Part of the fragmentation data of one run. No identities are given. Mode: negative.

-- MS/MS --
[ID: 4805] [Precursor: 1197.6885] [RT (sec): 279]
124.0122; 204
125.0032; 68
126.0092; 68
248.2451; 68
249.0229; 976
250.0285; 136
250.7979; 68
251.0272; 136
374.0363; 68
375.0399; 68
501.0328; 68
622.0845; 68
624.0524; 68
626.1007; 136
749.0929; 272
750.1163; 136
751.0866; 468
874.0972; 338
875.1113; 136
876.0968; 1000
999.0981; 136
1001.0936; 136

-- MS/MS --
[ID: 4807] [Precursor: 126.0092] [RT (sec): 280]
81.9555; 1000

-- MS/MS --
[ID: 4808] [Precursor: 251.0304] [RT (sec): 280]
79.9577; 144
81.9529; 141
124.0075; 1000
126.0045; 901

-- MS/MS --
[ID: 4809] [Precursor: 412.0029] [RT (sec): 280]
79.9590; 120
81.9542; 55
124.0075; 1000
126.0013; 274

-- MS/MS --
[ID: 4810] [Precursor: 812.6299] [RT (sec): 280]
79.9564; 66
124.0059; 1000
125.0095; 23
126.0013; 63
249.0206; 485
250.0217; 44
251.0115; 66
374.0307; 40
499.0434; 120
501.0389; 56
624.0592; 79
625.0636; 21
626.0583; 74
749.0734; 193
750.0738; 45
751.0786; 140

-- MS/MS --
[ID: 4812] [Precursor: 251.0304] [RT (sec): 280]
79.9590; 181
81.9542; 135
124.0090; 1000
126.0060; 955

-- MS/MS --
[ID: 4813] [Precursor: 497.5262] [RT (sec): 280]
79.9577; 128
81.9529; 144
108.9707; 25
124.0075; 1000
125.0095; 25
126.0045; 668

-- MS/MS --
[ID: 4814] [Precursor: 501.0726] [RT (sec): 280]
124.0075; 1000
126.0029; 212
249.0228; 246
251.0182; 234

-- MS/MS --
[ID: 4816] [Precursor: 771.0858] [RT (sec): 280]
124.0122; 77
126.0076; 58
249.0228; 1000
250.0217; 38
251.0204; 726
270.9960; 303
374.0416; 38
376.0283; 77
396.0027; 302
521.0394; 323

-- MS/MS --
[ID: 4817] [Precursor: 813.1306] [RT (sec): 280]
79.9552; 76
124.0059; 1000
125.0126; 40
126.0060; 75
249.0184; 448
250.0217; 59
251.0249; 121
374.0416; 40
375.0452; 24
376.0228; 32
499.0497; 116
500.0548; 32
501.0452; 45
624.0592; 106
625.0777; 32
626.0583; 76
627.0679; 32
749.0811; 107
750.0853; 72
751.0786; 172
752.0649; 45
753.0711; 24

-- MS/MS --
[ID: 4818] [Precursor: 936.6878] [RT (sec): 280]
124.0075; 1000
249.0206; 751
250.0262; 36
374.0362; 23
499.0466; 60
624.0557; 60
749.0888; 72
874.0969; 119

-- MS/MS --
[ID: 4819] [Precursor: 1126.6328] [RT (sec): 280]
79.9615; 34
124.0075; 661
126.0060; 46
249.0206; 1000
250.0262; 240
251.0182; 155
499.0434; 57
624.0697; 111
625.0601; 46
626.0688; 108
749.0811; 286
750.0699; 119
751.0786; 292
752.0649; 238
874.0928; 127
875.0985; 120
876.1090; 306
877.0951; 582
999.1111; 57
1001.1422; 57
1002.1028; 97
1124.1558; 57

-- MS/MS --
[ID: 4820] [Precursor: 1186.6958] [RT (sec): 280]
124.0059; 434
249.0228; 1000
250.0284; 37
499.0434; 22
874.0928; 47
936.6005; 29
999.1201; 49
1062.1154; 34

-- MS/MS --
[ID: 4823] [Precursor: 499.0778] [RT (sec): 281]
124.0090; 1000
249.0249; 396

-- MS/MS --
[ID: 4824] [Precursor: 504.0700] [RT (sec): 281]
124.0074; 1000
126.0044; 25
249.0227; 559

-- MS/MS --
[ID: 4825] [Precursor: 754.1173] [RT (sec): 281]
124.0058; 229
125.0063; 115
126.0028; 98
249.0271; 344
250.0238; 344
251.0158; 459
252.0322; 344
253.0192; 115
254.0216; 115
374.0387; 229
375.0232; 229
376.0390; 344
377.0370; 729
378.0255; 344
379.0426; 115
499.0651; 115
500.0388; 115
501.0575; 574
502.0520; 1000
503.0602; 344
504.0377; 574
629.0609; 115

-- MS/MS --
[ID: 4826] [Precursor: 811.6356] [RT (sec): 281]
124.0074; 1000
249.0204; 713
374.0360; 42
499.0400; 155
624.0659; 170
749.0807; 359
750.0734; 46

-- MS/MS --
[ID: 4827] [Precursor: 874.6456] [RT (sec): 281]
124.0074; 693
125.0078; 24
249.0204; 571
250.0216; 47
251.0136; 31
374.0360; 128
375.0395; 34
499.0526; 1000
500.0514; 569
624.0694; 349
625.0703; 411
749.0768; 91
750.0926; 66

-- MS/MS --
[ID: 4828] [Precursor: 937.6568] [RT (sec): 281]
79.9589; 29
124.0074; 1000
125.0094; 25
126.0012; 49
249.0204; 867
250.0238; 71
251.0158; 104
374.0387; 30
499.0557; 77
500.0514; 43
624.0694; 74
625.0633; 33
626.0650; 21
749.0692; 40
750.0849; 21
751.0705; 29
874.1006; 85
875.0856; 24
876.0919; 49

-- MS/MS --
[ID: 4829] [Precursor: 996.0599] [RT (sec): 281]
79.9564; 53
124.0027; 445
125.0047; 62
126.0012; 125
248.2648; 62
249.0204; 1000
250.0283; 125
251.0136; 187
253.7485; 53
374.0468; 62
376.0145; 53
499.0588; 125
500.0577; 62
501.0386; 53
624.0624; 249
745.2893; 62
746.1374; 62
749.0807; 125
751.0859; 62
874.1006; 125
875.0980; 125
876.0711; 62

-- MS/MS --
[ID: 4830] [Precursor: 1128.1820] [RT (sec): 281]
124.0058; 210
126.0091; 31
249.0204; 129
251.0158; 75
499.0557; 31
501.0355; 84
624.0624; 31
626.0544; 132
627.0570; 31
628.0533; 64
749.0730; 195
750.0811; 41
751.0705; 680
752.0645; 84
753.0668; 539
874.1006; 82
875.0814; 41
876.0960; 525
877.0946; 179
878.0938; 1000
1001.0972; 41
1003.1124; 118

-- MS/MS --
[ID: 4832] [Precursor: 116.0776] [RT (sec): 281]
59.0172; 500
83.9534; 428
116.0744; 1000

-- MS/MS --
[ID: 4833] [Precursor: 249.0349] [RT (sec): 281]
79.9577; 256
124.0090; 1000

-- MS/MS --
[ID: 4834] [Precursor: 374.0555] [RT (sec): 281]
79.9564; 62
124.0074; 1000

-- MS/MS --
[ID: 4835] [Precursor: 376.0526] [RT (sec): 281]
79.9577; 28
124.0074; 1000
126.0028; 256

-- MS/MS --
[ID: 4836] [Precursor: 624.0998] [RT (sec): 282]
124.0074; 65
249.0227; 1000
374.0360; 29

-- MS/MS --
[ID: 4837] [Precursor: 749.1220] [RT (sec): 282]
124.0058; 86
249.0227; 883
374.0360; 684
499.0494; 1000
624.0588; 23

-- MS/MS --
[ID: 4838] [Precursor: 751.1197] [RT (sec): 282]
124.0058; 124
249.0204; 911
250.0283; 29
251.0181; 280
374.0333; 787
375.0314; 50
376.0254; 456
499.0526; 805
500.0671; 55
501.0449; 1000
624.0588; 24
626.0650; 34

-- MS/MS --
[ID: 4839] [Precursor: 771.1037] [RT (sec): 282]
124.0058; 90
124.8303; 26
199.0714; 26
235.7522; 26
249.0249; 224
250.0238; 30
251.0181; 150
271.0028; 350
374.0333; 234
375.0504; 30
376.0308; 227
394.1534; 30
396.0109; 573
499.0557; 395
500.0640; 60
501.0512; 488
504.9720; 30
521.0295; 1000
626.0580; 30
646.0394; 30
751.0590; 30
751.3209; 60

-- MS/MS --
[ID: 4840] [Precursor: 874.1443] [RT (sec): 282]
124.0074; 63
249.0249; 87
374.0333; 58
499.0494; 1000
624.0624; 523
749.0730; 39

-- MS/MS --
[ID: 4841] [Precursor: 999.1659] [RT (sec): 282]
124.0074; 103
249.0227; 117
499.0526; 227
624.0659; 809
749.0807; 1000
874.0881; 71

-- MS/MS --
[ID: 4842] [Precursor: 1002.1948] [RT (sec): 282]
124.0058; 209
126.0060; 43
249.0271; 232
251.0247; 57
374.0333; 43
499.0400; 214
500.0671; 57
501.0449; 96
502.0520; 57
624.0554; 552
625.0739; 363
626.0510; 235
627.0710; 262
749.0768; 1000
750.0926; 246
751.0743; 305
752.0684; 615
874.0964; 87
875.1147; 29
876.1085; 29
877.1071; 77

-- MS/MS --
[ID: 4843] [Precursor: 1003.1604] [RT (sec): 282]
124.0090; 86
126.0107; 29
249.0249; 57
251.0181; 115
376.0308; 57
499.0494; 115
500.0388; 57
501.0481; 143
503.0412; 86
624.0694; 115
625.0844; 143
626.0685; 646
627.0746; 162
628.0709; 367
749.0730; 171
750.1003; 86
751.0898; 877
752.0837; 271
753.0745; 1000
876.1085; 57
877.1029; 86
878.0938; 143

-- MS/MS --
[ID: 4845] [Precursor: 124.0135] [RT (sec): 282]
79.9589; 1000

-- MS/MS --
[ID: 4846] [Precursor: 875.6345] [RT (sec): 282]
79.9576; 1000
124.0058; 151
249.0269; 103
374.0411; 53
376.0278; 37
499.0460; 349
500.0448; 60
501.0446; 398
624.0654; 144
625.0663; 43
626.0611; 351
751.0777; 40

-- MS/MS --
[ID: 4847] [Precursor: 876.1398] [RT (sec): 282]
124.0089; 114
249.0225; 159
251.0157; 36
374.0411; 75
376.0251; 64
499.0491; 745
500.0573; 59
501.0477; 1000
624.0654; 288
625.0663; 35
626.0681; 749
751.0931; 66
751.3127; 20
874.1000; 20

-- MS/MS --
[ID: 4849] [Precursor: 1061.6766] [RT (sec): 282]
79.9601; 53
124.0089; 606
247.9813; 23
249.0247; 1000
250.0192; 53
250.7352; 23
251.0268; 27
252.1502; 23
321.0641; 23
354.4109; 23
374.0276; 23
375.0257; 23
411.9659; 23
499.0334; 53
536.9926; 23
601.2000; 23
624.0795; 23
749.0725; 53
810.9749; 27
874.1041; 53
999.1366; 53
1000.0829; 27

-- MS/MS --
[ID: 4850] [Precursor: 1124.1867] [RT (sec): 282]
124.0073; 103
249.0269; 211
499.0522; 25
624.0549; 143
749.0840; 567
874.0917; 1000
999.1055; 97

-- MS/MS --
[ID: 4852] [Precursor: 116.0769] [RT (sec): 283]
44.9996; 428
60.0145; 428
68.0127; 428
116.0759; 1000

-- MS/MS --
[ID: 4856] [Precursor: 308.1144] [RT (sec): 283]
124.0073; 256
128.0363; 1000

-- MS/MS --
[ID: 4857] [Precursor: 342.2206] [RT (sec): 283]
60.0178; 23
74.0215; 27
75.0041; 23
79.9589; 132
80.9610; 23
82.0686; 23
83.9572; 23
89.0263; 23
96.0051; 23
98.0246; 132
124.0058; 1000
128.0379; 504
151.0241; 27
161.0053; 27
167.1469; 27
187.0717; 53
211.1375; 53
280.2060; 53
281.1830; 79
281.9990; 27
306.1802; 79
324.1915; 132

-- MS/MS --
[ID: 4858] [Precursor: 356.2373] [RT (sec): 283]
41.9998; 161
69.0329; 161
70.0277; 81
83.0493; 242
86.0626; 81
112.0448; 322
113.0212; 161
124.0120; 161
125.0722; 81
169.1404; 81
185.1641; 161
210.1646; 161
211.1477; 242
225.1648; 242
229.1594; 403
254.1514; 161
255.1358; 161
294.2183; 322
306.1777; 161
320.2035; 161
338.2057; 1000
339.1911; 455

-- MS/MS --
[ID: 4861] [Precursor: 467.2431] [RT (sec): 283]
42.0044; 36
79.9576; 72
111.0237; 538
113.0257; 36
115.0170; 36
124.0073; 1000
145.0249; 72
157.0305; 72
169.0344; 109
187.0428; 109
205.0580; 72
210.9987; 234
217.0532; 36
247.0616; 109
277.0626; 72
305.0084; 36
307.0882; 145
324.1839; 72
342.2130; 72
367.1077; 287
395.0995; 36
407.2588; 36

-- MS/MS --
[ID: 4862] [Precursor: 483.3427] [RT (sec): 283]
78.9555; 121
79.9614; 121
83.0557; 283
111.0207; 141
124.0073; 862
125.0046; 283
126.0043; 1000
130.0910; 141
225.1669; 141
240.1243; 283
243.1673; 141
303.1239; 141
353.2346; 141
356.2520; 283
358.1882; 141
423.2084; 141
439.1787; 141
465.2984; 141
466.3024; 141
467.0644; 141
480.7665; 141
481.7715; 141

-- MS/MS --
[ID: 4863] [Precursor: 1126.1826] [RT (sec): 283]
124.0026; 58
126.0027; 58
225.1627; 58
276.0997; 58
351.2406; 58
354.1649; 58
483.3027; 1000
487.9231; 58
501.1043; 58
624.0830; 68
625.0523; 58
626.0576; 136
660.2214; 58
745.1430; 58
749.0879; 68
750.0959; 68
751.0739; 341
874.0875; 205
875.0684; 68
875.8916; 68
876.0829; 341
1001.0876; 68

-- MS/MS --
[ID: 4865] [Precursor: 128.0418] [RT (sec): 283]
52.0227; 500
76.9775; 428
82.0329; 1000
83.9533; 1000
95.9665; 428
128.0410; 500

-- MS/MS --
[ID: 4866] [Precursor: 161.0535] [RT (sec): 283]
41.0031; 1000
43.0187; 667
45.0034; 286
51.0231; 667
55.0203; 1000
57.0336; 1000
59.0138; 333
60.9906; 333
67.0173; 333
68.9990; 286
71.0143; 1000
72.9937; 286
83.0467; 286
84.0228; 667
85.0319; 667
89.0368; 286
95.0135; 333
99.0037; 667
101.0600; 667
113.0226; 667
115.0094; 286

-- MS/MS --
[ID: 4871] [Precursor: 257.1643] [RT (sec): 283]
40.0192; 63
41.9980; 84
58.0259; 21
59.0149; 42
81.0356; 84
82.0648; 42
83.0492; 1000
100.0763; 42
107.0631; 21
108.0454; 21
112.0744; 84
113.0660; 21
125.0705; 21
126.0547; 84
127.0428; 42
128.0378; 42
130.0877; 870
131.0448; 21
143.0801; 21
154.1242; 42
157.1202; 21
195.1529; 122

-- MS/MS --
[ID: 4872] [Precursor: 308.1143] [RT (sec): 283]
128.0347; 1000

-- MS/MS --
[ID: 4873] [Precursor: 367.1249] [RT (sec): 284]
59.0160; 63
71.0131; 294
85.0098; 212
89.0262; 79
95.0121; 63
101.0218; 215
113.0241; 994
115.0214; 295
124.0072; 63
125.0218; 157
127.0206; 216
128.0363; 200
145.0282; 302
157.0322; 733
169.0307; 208
187.0408; 965
205.0539; 212
217.0510; 379
242.0705; 89
247.0636; 972
277.0718; 400
307.0807; 1000

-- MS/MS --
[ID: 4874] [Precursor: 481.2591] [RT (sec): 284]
79.9563; 114
95.0163; 23
113.0226; 34
124.0072; 1000
157.0269; 23
187.0427; 23
247.0658; 23
277.0812; 34
307.0880; 23
356.2226; 34
367.1021; 151

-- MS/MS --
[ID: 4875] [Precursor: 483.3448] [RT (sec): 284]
41.9980; 41
59.0160; 41
61.9923; 41
74.9894; 41
79.9563; 48
81.9540; 41
83.0556; 97
124.0057; 1000
125.0140; 97
126.0027; 242
127.0443; 48
130.0893; 48
140.9766; 48
240.1198; 97
268.1783; 48
303.1091; 48
338.2546; 48
353.2000; 48
356.2570; 145
465.2982; 48
466.2930; 145
481.8083; 97

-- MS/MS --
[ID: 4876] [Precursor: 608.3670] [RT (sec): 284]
124.0072; 1000
483.3240; 107

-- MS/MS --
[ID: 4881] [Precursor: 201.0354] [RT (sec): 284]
59.0138; 1000
113.0495; 44
117.0027; 44
157.0374; 44

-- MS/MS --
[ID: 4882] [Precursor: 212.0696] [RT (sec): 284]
42.0007; 36
45.9949; 31
59.0128; 31
63.9584; 72
64.9716; 36
74.0626; 31
79.9576; 1000
80.9647; 143
81.0748; 31
83.9906; 31
94.9806; 108
106.9788; 143
108.9940; 72
116.0698; 143
124.0072; 753
125.0140; 36
138.0304; 143
139.9972; 36
164.0436; 36
180.0312; 72
194.0472; 72
210.0423; 36

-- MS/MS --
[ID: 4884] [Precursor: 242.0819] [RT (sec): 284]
61.9890; 1000
79.9563; 22
138.0222; 45

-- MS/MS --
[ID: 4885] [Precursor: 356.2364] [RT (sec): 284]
41.9980; 159
61.9890; 1000
69.0317; 80
79.9588; 80
83.0479; 80
89.0262; 159
112.0387; 399
113.0256; 159
120.0103; 80
124.0025; 80
126.0074; 80
138.0271; 159
185.1697; 80
210.1625; 80
211.1496; 159
225.1689; 159
229.1572; 319
278.1864; 239
294.2206; 239
320.1957; 239
338.2055; 399
339.1857; 239

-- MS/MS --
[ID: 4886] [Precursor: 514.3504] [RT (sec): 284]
61.9890; 1000
124.0135; 44
200.0519; 44
320.1957; 29
334.1525; 29
338.2107; 29
356.2146; 73
367.1101; 29
452.3308; 44

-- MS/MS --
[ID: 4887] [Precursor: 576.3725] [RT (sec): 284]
79.9563; 32
124.0088; 1000

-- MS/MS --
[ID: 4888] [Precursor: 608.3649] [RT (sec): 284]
79.9538; 21
124.0072; 1000
483.3117; 71

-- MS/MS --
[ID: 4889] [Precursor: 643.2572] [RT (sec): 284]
78.9592; 491
124.0088; 186
137.9924; 1000
641.2184; 54

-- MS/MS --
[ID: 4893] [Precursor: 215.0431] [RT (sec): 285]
59.0129; 1000
85.0281; 286
99.0766; 286
100.0736; 286
101.0234; 286
103.0476; 286
111.0416; 286
113.0392; 286
124.0137; 333
125.0692; 286
130.0158; 286
131.0868; 286
135.0421; 286
137.0731; 286
143.1223; 286
155.0225; 286

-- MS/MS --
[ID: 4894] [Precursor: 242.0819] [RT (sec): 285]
61.9891; 1000
79.9564; 23
138.0240; 30

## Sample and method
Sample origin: Haliotis discus hannai
Mass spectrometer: ABI Sciex 5600 TripleTOF
Material: hepatopancreas
Method: negative ion mode, HILIC
Acclimation: 30 °C for 62 days
Treatment: 31 °C acute heat for 3 hours
Run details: heat exposure: group H exposure to 31°C for 3hours; chromatography: HILIC; Acquity UPLC BEH Amide (100 x 2.1mm, 1.7µm)
Title: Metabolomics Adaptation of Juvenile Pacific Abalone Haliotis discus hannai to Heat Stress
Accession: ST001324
